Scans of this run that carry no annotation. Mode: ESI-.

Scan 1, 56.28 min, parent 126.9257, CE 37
mz <- c(126.9052, 127.0496)
relInt <- c(1000, 10)

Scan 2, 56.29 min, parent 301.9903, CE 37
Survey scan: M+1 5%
mz <- c(126.9053)
relInt <- c(1000)

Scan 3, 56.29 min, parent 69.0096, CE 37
mz <- c(51.5208, 52.3415, 69.0098)
relInt <- c(649, 605, 1000)

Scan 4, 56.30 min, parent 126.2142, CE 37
mz <- c(55.2549, 58.9743, 67.1428, 68.8360, 71.3117, 72.1249, 110.5847, 121.7214, 126.2174)
relInt <- c(173, 206, 207, 180, 207, 417, 215, 249, 1000)

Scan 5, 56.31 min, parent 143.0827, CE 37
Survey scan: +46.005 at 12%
mz <- c(55.8728, 76.2438, 78.3062, 100.5705)
relInt <- c(810, 944, 796, 1000)

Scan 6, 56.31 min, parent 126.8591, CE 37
mz <- c(126.9052, 127.0482)
relInt <- c(1000, 6)

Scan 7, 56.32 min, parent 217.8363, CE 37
mz <- c(55.4894, 63.8670, 65.3824, 67.5578, 71.8399, 108.1963, 126.9051, 135.3443, 172.0795, 217.8364)
relInt <- c(28, 31, 32, 31, 135, 33, 450, 30, 29, 1000)

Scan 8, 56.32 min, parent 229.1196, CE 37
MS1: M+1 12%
mz <- c(58.2997, 100.2543, 101.3274, 154.8607, 188.6809, 210.2775, 219.1577, 229.1189)
relInt <- c(430, 435, 473, 454, 557, 583, 447, 1000)

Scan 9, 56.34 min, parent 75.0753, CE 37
mz <- c(72.9933)
relInt <- c(1000)

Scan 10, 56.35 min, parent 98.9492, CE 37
mz <- c(82.9543, 98.9492)
relInt <- c(39, 1000)

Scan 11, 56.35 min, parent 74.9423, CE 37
mz <- c(72.9932)
relInt <- c(1000)

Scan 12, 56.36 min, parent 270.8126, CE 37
mz <- c(126.9053)
relInt <- c(1000)

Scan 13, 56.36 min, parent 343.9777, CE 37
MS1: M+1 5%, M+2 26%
mz <- c(71.5905, 98.9492, 199.0325)
relInt <- c(137, 1000, 42)

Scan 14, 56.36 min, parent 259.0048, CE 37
mz <- c(52.0183, 55.9381, 65.6264, 68.7401, 75.0088, 102.3683, 146.4149, 164.7841)
relInt <- c(565, 637, 568, 508, 1000, 587, 561, 564)

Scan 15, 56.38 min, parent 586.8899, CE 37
mz <- c(62.0265, 120.1946, 126.9056, 130.5445, 168.2276, 241.5332)
relInt <- c(84, 80, 1000, 105, 87, 93)

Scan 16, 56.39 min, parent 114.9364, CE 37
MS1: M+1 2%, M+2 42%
mz <- c(72.3998, 95.8938, 114.9366)
relInt <- c(36, 21, 1000)

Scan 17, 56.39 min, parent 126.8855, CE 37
mz <- c(126.9053)
relInt <- c(1000)

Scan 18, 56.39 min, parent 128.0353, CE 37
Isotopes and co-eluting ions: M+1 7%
mz <- c(53.3433, 54.8747, 55.6561, 56.8745, 59.3983, 83.2801, 87.0776, 98.9532, 128.0356)
relInt <- c(105, 106, 123, 104, 97, 129, 105, 105, 1000)

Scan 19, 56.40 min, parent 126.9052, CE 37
mz <- c(126.9053)
relInt <- c(1000)

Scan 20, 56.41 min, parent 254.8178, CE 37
mz <- c(126.9052, 254.8182)
relInt <- c(1000, 102)

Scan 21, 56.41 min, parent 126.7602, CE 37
mz <- c(126.9053, 127.0494)
relInt <- c(1000, 8)

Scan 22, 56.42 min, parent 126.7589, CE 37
mz <- c(126.9053, 127.0474)
relInt <- c(1000, 6)

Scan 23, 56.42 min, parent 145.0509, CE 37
mz <- c(58.2731, 71.1321, 79.1165, 102.6393)
relInt <- c(713, 1000, 771, 764)

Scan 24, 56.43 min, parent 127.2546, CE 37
mz <- c(126.9053, 127.0489)
relInt <- c(1000, 5)

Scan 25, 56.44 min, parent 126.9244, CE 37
mz <- c(126.9053, 127.0496)
relInt <- c(1000, 8)

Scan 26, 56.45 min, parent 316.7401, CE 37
mz <- c(63.9153, 126.9050, 282.9381, 316.7399)
relInt <- c(20, 255, 22, 1000)

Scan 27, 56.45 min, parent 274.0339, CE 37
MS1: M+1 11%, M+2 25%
mz <- c(98.9494, 103.1171, 113.0508, 144.1395, 252.8994, 271.2610)
relInt <- c(1000, 98, 106, 105, 109, 119)

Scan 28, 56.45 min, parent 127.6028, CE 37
mz <- c(57.4514, 59.4960, 72.2334, 91.7698, 120.2122, 124.3895)
relInt <- c(947, 1000, 859, 957, 843, 972)

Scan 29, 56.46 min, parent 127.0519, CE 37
mz <- c(126.9053)
relInt <- c(1000)

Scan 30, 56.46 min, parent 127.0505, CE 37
mz <- c(126.9053, 127.0487)
relInt <- c(1000, 5)

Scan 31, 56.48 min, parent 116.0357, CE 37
mz <- c(77.0217, 77.8842, 89.0149, 109.0478)
relInt <- c(367, 414, 1000, 457)

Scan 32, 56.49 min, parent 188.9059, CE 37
mz <- c(50.8839, 53.9343, 54.3832, 59.1596, 60.8214, 71.8623, 90.3507, 96.3692, 112.3614, 126.9060, 144.5493, 162.6891, 166.9308)
relInt <- c(227, 229, 246, 282, 303, 1000, 259, 249, 313, 316, 245, 252, 240)

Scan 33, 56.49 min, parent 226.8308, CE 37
mz <- c(54.9800, 73.0101, 99.9261, 226.8310)
relInt <- c(27, 30, 668, 1000)

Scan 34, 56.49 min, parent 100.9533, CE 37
mz <- c(84.9513)
relInt <- c(1000)

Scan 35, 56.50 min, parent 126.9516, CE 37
mz <- c(126.9054, 127.0491)
relInt <- c(1000, 6)

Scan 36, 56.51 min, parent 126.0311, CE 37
mz <- c(57.6894, 61.6116, 76.1337, 118.2355, 126.0309)
relInt <- c(552, 504, 566, 544, 1000)

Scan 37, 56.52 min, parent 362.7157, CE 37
mz <- c(126.9052, 187.9563, 209.7724, 362.7159)
relInt <- c(594, 63, 75, 1000)

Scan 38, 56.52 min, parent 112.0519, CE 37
mz <- c(79.5538, 85.4179, 89.6027, 112.0518)
relInt <- c(148, 129, 129, 1000)

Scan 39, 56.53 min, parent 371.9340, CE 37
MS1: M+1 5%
mz <- c(126.9054)
relInt <- c(1000)

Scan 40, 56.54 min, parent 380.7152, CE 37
mz <- c(126.9053, 380.7158)
relInt <- c(1000, 148)

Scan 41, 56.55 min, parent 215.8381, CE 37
mz <- c(126.9051, 215.8380)
relInt <- c(464, 1000)

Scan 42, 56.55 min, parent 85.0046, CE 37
mz <- c(51.9503, 69.4539, 85.0044)
relInt <- c(138, 126, 1000)

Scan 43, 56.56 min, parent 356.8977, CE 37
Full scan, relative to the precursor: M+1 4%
mz <- c(126.9054)
relInt <- c(1000)

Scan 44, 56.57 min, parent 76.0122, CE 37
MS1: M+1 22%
mz <- c(59.8722, 76.0123)
relInt <- c(54, 1000)

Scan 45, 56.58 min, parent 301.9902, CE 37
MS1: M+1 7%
mz <- c(102.0562, 126.9053)
relInt <- c(40, 1000)

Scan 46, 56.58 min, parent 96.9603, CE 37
mz <- c(57.8130, 73.0750, 79.9575, 80.2840, 93.7321, 96.9603)
relInt <- c(33, 58, 61, 36, 35, 1000)

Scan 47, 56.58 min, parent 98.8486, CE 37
mz <- c(82.9543)
relInt <- c(1000)

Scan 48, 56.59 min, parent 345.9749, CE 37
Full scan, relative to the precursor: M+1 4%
mz <- c(71.0401, 100.9465, 116.3708, 118.2944, 152.7896, 222.5833, 330.6338)
relInt <- c(577, 1000, 101, 86, 82, 80, 82)

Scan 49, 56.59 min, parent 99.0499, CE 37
mz <- c(82.9543)
relInt <- c(1000)

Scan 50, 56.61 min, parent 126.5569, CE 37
mz <- c(126.9054)
relInt <- c(1000)

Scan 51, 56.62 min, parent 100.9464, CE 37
mz <- c(70.9911, 84.9513, 100.9463)
relInt <- c(6, 38, 1000)

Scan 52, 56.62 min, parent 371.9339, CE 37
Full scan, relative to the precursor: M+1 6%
mz <- c(126.9054)
relInt <- c(1000)

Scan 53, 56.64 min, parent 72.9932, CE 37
mz <- c(70.8519, 72.9933)
relInt <- c(1000, 749)

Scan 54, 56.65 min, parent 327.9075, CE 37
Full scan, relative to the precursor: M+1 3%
mz <- c(126.9053)
relInt <- c(1000)

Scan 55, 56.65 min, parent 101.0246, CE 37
mz <- c(84.9514)
relInt <- c(1000)

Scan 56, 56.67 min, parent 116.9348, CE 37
mz <- c(60.3999, 73.0294, 73.4101, 116.9351)
relInt <- c(51, 363, 64, 1000)

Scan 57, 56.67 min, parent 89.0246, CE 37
mz <- c(60.1024, 70.8475, 77.4331, 89.0245)
relInt <- c(159, 1000, 147, 680)

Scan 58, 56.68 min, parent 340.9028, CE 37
mz <- c(83.4313, 104.0187, 126.9052, 139.7300)
relInt <- c(55, 54, 1000, 62)

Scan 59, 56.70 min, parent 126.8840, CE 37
mz <- c(126.9053)
relInt <- c(1000)

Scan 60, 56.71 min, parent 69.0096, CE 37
mz <- c(53.1516, 69.0094)
relInt <- c(567, 1000)

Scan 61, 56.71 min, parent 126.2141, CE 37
mz <- c(71.3088, 72.8705, 109.9959, 112.4652, 126.2177)
relInt <- c(1000, 161, 175, 242, 390)

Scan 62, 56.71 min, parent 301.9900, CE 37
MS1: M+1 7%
mz <- c(66.8070, 74.1161, 126.9051, 142.4845)
relInt <- c(42, 41, 1000, 40)

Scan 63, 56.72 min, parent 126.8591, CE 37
mz <- c(126.9053, 127.0486)
relInt <- c(1000, 7)

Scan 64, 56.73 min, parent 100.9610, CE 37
mz <- c(84.9514)
relInt <- c(1000)

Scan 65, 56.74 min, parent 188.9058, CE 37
mz <- c(55.1483, 62.2831, 125.4612, 149.3467, 174.8900)
relInt <- c(158, 177, 186, 165, 1000)

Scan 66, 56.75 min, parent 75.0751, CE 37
mz <- c(71.9505, 72.9932)
relInt <- c(92, 1000)

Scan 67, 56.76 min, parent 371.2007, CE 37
mz <- c(52.5089, 56.4200, 71.6816, 74.7127, 98.9495, 126.9053, 159.7497, 162.6138, 334.6027)
relInt <- c(48, 51, 50, 62, 80, 1000, 52, 58, 53)

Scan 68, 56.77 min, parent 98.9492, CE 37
mz <- c(82.9545, 98.9493)
relInt <- c(38, 1000)

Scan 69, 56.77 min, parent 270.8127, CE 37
mz <- c(126.9053)
relInt <- c(1000)

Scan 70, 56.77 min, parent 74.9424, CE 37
mz <- c(72.9932, 74.9424)
relInt <- c(1000, 171)

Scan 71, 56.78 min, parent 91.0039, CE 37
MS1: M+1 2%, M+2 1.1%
mz <- c(59.2622, 61.6246, 70.6438, 72.3260, 88.8768)
relInt <- c(590, 705, 552, 1000, 544)

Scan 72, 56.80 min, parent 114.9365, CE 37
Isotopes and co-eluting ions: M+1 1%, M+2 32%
mz <- c(52.7123, 57.2308, 77.2164, 114.9365)
relInt <- c(20, 23, 21, 1000)

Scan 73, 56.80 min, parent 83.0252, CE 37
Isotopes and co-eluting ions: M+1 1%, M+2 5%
mz <- c(53.5451, 55.0694, 72.1391, 74.3604, 83.0252)
relInt <- c(39, 39, 91, 42, 1000)

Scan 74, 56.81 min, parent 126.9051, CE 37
mz <- c(126.9053)
relInt <- c(1000)

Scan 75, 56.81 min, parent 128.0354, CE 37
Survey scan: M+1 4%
mz <- c(52.1395, 52.4761, 61.7756, 67.5543, 72.3988, 102.1162, 108.2160, 128.0352)
relInt <- c(96, 102, 115, 109, 194, 98, 98, 1000)

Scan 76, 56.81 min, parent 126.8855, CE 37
mz <- c(126.9053)
relInt <- c(1000)

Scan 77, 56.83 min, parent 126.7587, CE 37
mz <- c(126.9053)
relInt <- c(1000)

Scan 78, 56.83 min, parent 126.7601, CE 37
mz <- c(126.9053)
relInt <- c(1000)

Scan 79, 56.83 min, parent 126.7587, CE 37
mz <- c(126.9054, 127.0496)
relInt <- c(1000, 6)

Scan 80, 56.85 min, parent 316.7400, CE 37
mz <- c(126.9051, 293.1417, 316.7402)
relInt <- c(230, 18, 1000)

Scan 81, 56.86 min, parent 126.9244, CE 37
mz <- c(126.9053)
relInt <- c(1000)

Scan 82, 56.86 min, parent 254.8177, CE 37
mz <- c(126.9054, 254.8179)
relInt <- c(1000, 141)

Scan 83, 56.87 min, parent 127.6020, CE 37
mz <- c(83.0656, 86.1162)
relInt <- c(928, 1000)

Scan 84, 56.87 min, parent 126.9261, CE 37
mz <- c(126.9053)
relInt <- c(1000)

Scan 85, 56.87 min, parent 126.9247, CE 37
mz <- c(126.9054)
relInt <- c(1000)

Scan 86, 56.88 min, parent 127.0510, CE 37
mz <- c(126.9052, 127.0487)
relInt <- c(1000, 9)

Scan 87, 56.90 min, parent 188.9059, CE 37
mz <- c(53.5583, 53.6227, 54.9712, 71.1145, 71.1186, 77.3979, 79.4162, 126.9054, 180.1292)
relInt <- c(213, 206, 202, 517, 1000, 271, 211, 411, 236)

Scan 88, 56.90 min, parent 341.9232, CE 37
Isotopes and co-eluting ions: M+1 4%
mz <- c(126.9052)
relInt <- c(1000)

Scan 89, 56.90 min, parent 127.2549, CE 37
mz <- c(126.9052)
relInt <- c(1000)

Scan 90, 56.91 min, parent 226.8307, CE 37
mz <- c(99.9259, 226.8311)
relInt <- c(864, 1000)

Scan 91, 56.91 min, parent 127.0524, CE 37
mz <- c(126.9051)
relInt <- c(1000)

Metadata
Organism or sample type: Mus musculus
Mass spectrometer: Thermo Q Exactive Plus Orbitrap
Treatment: 5 mM glutamine resupply after glutamine-free medium
Genotype: GLS2 knockout
Time: 60 min after glutamine
Material: primary hepatocytes
Sample: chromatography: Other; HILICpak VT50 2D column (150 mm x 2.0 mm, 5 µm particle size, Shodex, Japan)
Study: GLS2KO vs WT mouse hepatocytes
Accession: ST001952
